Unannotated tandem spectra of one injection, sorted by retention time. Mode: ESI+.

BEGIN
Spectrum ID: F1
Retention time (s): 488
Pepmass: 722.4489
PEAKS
87.0437:2
89.0604:7
95.0840:1
99.0453:2
111.0443:3
133.0871:7
137.0570:2
177.1089:4
195.1233:1
261.1313:3
267.2708:2
287.1482:2
305.1557:2
311.2409:3
311.2951:68
312.2995:16
313.2994:2
331.1768:2
349.1781:1
375.1938:2
393.2045:2
437.2410:2
438.2342:2
481.2604:2
678.4216:2
697.3695:2
719.4359:10
719.9371:4
720.4525:2
720.9478:3
722.4442:100
END

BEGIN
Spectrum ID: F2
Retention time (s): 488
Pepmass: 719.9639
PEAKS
89.0604:6
95.0835:2
133.0861:12
137.0608:3
175.0926:2
177.1144:6
217.1060:3
243.1245:3
261.1304:4
267.2654:4
287.1492:3
311.2943:100
312.3017:21
331.1715:3
349.1831:5
375.2050:3
393.2191:3
481.2492:2
525.2891:3
527.3943:2
678.4197:2
717.4730:6
END

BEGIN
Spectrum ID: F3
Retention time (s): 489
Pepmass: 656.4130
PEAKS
89.0605:14
111.0424:4
133.0860:17
149.0626:4
163.1118:11
177.1117:9
219.1761:13
243.1222:5
259.1405:5
259.1693:40
260.1686:5
267.1230:78
268.1253:6
287.1435:6
311.2940:100
312.3024:19
323.1855:89
324.1866:15
379.2440:5
415.1758:21
416.1830:5
433.1851:17
437.2350:4
471.2448:15
472.2500:4
489.2546:9
527.3013:17
528.3051:5
653.3972:10
653.9105:9
654.3978:4
END

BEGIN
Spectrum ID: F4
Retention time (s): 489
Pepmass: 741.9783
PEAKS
87.0400:2
89.0600:8
133.0865:13
175.0965:2
177.1138:6
311.2296:2
311.2956:100
312.2989:25
331.1768:3
349.1909:3
371.2296:3
375.2076:2
437.2365:3
481.2694:3
525.2902:3
679.4231:2
700.4350:2
700.9310:2
END

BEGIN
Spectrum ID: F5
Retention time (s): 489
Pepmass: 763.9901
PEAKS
89.0591:6
133.0856:15
155.0718:4
175.0958:4
177.1120:4
221.1382:2
239.1478:2
287.1537:3
311.2953:100
312.2997:20
375.2006:4
419.2319:3
437.2342:3
525.2952:4
678.4064:3
678.9190:3
700.9200:2
722.4445:3
722.9435:5
760.5028:2
761.4968:5
END

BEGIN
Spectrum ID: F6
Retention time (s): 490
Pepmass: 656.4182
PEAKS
89.0612:10
101.0591:3
133.0854:13
137.0580:3
149.0623:7
163.1116:9
177.1122:8
219.1754:11
239.1503:3
259.1679:24
260.1703:10
267.1224:62
268.1251:12
285.1324:4
287.1517:7
311.2953:100
312.2986:25
323.1868:73
324.1885:9
379.2460:6
415.1754:16
416.1893:3
433.1855:9
434.1798:3
437.2385:3
471.2364:8
472.2442:4
489.2534:5
527.3047:15
528.2990:5
653.3991:17
653.5806:6
653.8904:12
654.4085:6
END

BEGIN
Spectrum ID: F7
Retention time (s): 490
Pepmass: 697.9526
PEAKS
89.0600:5
113.0593:3
133.0851:18
155.0709:3
177.1116:7
217.1111:3
261.1355:3
267.2669:4
305.1590:3
311.2947:100
312.2992:17
313.3019:4
331.1750:3
393.2114:3
437.2380:4
481.2633:3
END

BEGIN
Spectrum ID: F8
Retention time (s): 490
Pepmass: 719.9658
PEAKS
89.0605:13
111.0445:4
133.0859:16
177.1117:9
243.1195:4
267.2646:3
311.2956:100
312.2975:28
313.2991:3
375.2030:3
393.2131:4
419.2275:4
437.2353:4
481.2643:4
483.3597:2
507.2909:3
527.3982:3
634.3808:3
716.4587:3
717.4714:6
END

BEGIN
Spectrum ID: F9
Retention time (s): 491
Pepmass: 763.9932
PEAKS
89.0589:4
113.0625:2
131.0715:3
133.0836:9
177.1180:4
267.2660:3
287.1464:4
309.2782:3
311.2948:100
312.2972:18
313.3033:3
375.2083:2
481.2488:2
678.4268:2
678.9260:6
679.4134:3
700.4317:4
700.9252:3
701.4293:2
760.4924:16
761.4977:15
END

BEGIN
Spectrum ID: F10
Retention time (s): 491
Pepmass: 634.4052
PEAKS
89.0597:7
133.0851:10
177.1156:6
287.1490:8
311.2951:100
312.2978:22
631.3919:22
631.8825:8
632.4859:6
632.8769:6
END

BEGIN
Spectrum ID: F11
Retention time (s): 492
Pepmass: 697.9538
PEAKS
89.0593:9
133.0863:11
177.1120:7
199.0925:3
267.2753:4
287.1450:4
311.2950:100
312.2966:20
331.1763:3
375.2016:3
END

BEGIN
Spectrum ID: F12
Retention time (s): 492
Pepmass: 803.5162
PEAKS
133.0870:2
283.2612:4
285.2711:2
311.2147:2
311.2946:12
312.2940:4
678.4168:4
700.9255:2
722.4519:3
722.9313:3
744.4566:4
744.9481:3
760.9143:2
766.4710:4
766.9644:3
784.4332:2
803.5153:100
END

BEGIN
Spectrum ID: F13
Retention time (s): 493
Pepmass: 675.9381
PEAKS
89.0592:6
133.0849:18
177.1145:5
267.2703:5
311.2954:100
312.2982:21
331.1795:4
672.4312:11
673.4447:7
674.3799:4
END

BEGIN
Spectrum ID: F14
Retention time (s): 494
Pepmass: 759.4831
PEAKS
133.0852:5
283.2663:7
311.2945:13
678.4119:6
700.9312:3
701.4368:5
722.4436:4
722.9474:2
723.4534:3
759.4891:100
END

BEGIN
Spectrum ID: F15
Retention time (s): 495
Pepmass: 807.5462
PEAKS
283.2620:6
284.2663:4
311.2979:7
312.2979:2
722.4346:1
744.4491:1
745.4527:1
803.5284:2
804.5119:6
804.5973:1
805.5225:3
807.5461:100
END

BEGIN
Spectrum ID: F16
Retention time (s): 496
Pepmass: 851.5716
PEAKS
283.2629:9
309.2797:5
310.2888:3
311.2863:4
848.5403:8
849.5433:5
851.5693:100
END

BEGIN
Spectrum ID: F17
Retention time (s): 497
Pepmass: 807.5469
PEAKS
284.2635:2
309.2827:2
311.2946:4
722.4481:2
803.5292:2
804.5269:3
805.5477:2
807.5457:100
END

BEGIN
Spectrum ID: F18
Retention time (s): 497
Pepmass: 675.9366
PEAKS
133.0843:9
311.2952:100
312.2968:14
313.2999:8
581.2447:19
672.4360:11
673.4484:39
END

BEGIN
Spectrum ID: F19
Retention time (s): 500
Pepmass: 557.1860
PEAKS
301.0598:6
435.1509:5
557.1866:100
END

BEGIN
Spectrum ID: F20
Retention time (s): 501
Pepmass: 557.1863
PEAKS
301.0594:3
435.1470:5
436.1414:4
557.1853:100
END

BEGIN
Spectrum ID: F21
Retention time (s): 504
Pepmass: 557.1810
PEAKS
89.0599:10
133.0834:12
301.2146:8
361.0216:8
555.3591:6
557.1755:100
END

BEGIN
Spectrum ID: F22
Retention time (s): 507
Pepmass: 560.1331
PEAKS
223.0655:7
224.0648:4
225.0195:3
225.0550:8
226.0458:5
227.0441:4
285.0104:3
286.0176:5
287.0115:3
288.0199:2
299.0669:2
300.0667:6
301.0625:12
302.0630:3
303.0506:3
356.0769:4
357.0708:10
358.0686:11
359.0668:5
557.1686:6
558.1862:3
560.1320:100
END

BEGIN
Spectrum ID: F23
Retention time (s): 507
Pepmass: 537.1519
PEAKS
73.0463:6
91.0579:8
149.0455:5
167.0552:6
223.0630:65
224.0649:17
225.0438:44
226.0430:5
227.0401:4
266.9983:16
268.9764:5
281.0535:10
283.0449:4
285.0100:65
286.0097:12
287.0062:9
297.0792:10
299.0615:67
300.0613:22
301.0685:8
303.0241:9
304.0175:8
355.0706:100
356.0237:4
356.0712:51
357.0682:25
358.0664:7
359.0270:7
360.0298:4
371.1037:25
372.0968:8
373.0855:8
497.2759:4
535.3223:8
END

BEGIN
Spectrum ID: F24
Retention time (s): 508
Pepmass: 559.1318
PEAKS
167.0527:2
223.0644:12
224.0619:8
225.0541:15
226.0495:3
227.0454:3
283.0428:2
285.0118:7
286.0079:4
287.0069:6
288.0027:3
299.0641:8
300.0598:7
301.0608:14
302.0645:3
355.0725:7
356.0718:10
357.0682:20
358.0677:5
359.0262:2
359.0685:3
360.0320:2
361.0252:2
371.1010:3
372.1098:2
373.0992:4
557.1778:4
557.3823:2
557.4064:3
559.1322:100
END

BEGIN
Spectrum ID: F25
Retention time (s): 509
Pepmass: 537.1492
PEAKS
73.0476:9
91.0588:9
167.0582:6
223.0628:41
224.0618:9
225.0434:32
226.0424:9
267.0036:10
281.0528:12
282.2792:6
285.0110:57
286.0066:10
287.0088:11
297.0719:6
299.0629:51
300.0608:20
301.0612:7
303.0232:7
355.0700:100
356.0761:27
357.0655:23
359.0273:12
371.1017:18
372.1000:10
497.2680:5
535.3369:5
END

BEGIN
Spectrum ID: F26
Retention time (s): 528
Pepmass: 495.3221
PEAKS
311.2954:56
495.3232:100
END

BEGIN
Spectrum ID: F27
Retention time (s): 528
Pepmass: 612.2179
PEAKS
149.0452:8
167.0549:23
223.0638:33
224.0630:11
225.0405:11
281.0496:12
282.0533:5
297.0804:14
298.0827:6
299.0623:100
300.0625:23
301.0607:13
344.9781:5
355.0694:16
356.0695:6
359.0307:10
360.0275:5
371.1013:7
415.0370:11
416.0391:8
609.3417:10
END

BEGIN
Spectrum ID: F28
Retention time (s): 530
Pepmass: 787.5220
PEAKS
787.5201:100
END

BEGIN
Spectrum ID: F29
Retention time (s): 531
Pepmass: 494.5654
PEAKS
494.5675:100
END

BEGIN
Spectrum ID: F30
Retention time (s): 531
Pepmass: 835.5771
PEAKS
311.3000:4
312.2980:6
313.3011:2
831.5507:3
832.5514:8
833.5248:2
835.5763:100
END

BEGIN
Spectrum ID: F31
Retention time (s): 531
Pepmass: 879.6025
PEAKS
311.2937:6
312.3008:5
876.5765:8
877.5887:3
879.6022:100
END

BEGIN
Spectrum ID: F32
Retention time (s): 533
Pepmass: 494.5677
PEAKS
494.5660:100
END

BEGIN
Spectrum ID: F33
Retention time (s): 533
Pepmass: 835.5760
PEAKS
311.2920:4
312.2944:2
832.5011:2
832.5620:5
835.5757:100
END

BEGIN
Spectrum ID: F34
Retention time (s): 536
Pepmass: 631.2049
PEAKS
287.0056:2
356.0790:2
357.0718:4
509.1655:3
510.1634:4
511.1662:2
629.4359:2
631.2038:100
END

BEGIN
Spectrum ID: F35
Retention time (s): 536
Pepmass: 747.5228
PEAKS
747.2913:3
747.4136:3
747.5253:100
END

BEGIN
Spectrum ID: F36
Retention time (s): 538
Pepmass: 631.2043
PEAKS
357.0781:6
509.1714:6
631.2064:100
END

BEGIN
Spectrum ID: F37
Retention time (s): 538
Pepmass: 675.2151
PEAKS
117.0911:5
167.0576:9
224.0650:7
299.0627:9
301.0573:9
355.0702:7
356.0688:6
359.0283:12
362.0243:6
430.0936:5
675.2174:100
END

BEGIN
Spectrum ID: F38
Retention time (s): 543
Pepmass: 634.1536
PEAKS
73.0477:3
223.0643:7
224.0630:8
225.0609:10
226.0663:3
227.0377:6
285.0120:4
286.0144:6
287.0087:6
288.0085:3
299.0661:10
300.0645:5
301.0600:6
302.0658:5
355.0639:5
356.0746:15
357.0682:18
358.0694:15
359.0190:3
359.0594:3
360.0208:5
361.0310:4
362.0284:3
363.0276:3
374.0955:8
375.0972:5
376.0809:3
631.1927:12
632.1958:7
634.1517:100
END

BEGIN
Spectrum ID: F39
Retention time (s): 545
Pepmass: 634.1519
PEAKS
225.0617:10
226.0627:11
286.0161:12
299.0624:13
355.0585:11
357.0645:20
358.0670:18
359.0603:13
631.1959:29
632.1929:31
634.1501:100
END

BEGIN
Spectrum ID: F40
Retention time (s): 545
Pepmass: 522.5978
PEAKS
522.5967:100
END

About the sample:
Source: Leptospira
Instrument: maXis
Method: C18 LC-MS/MS positive mode, maXis
Strain: Manilae
Medium: minimal medium
Project: Leptospira-media-test
Accession: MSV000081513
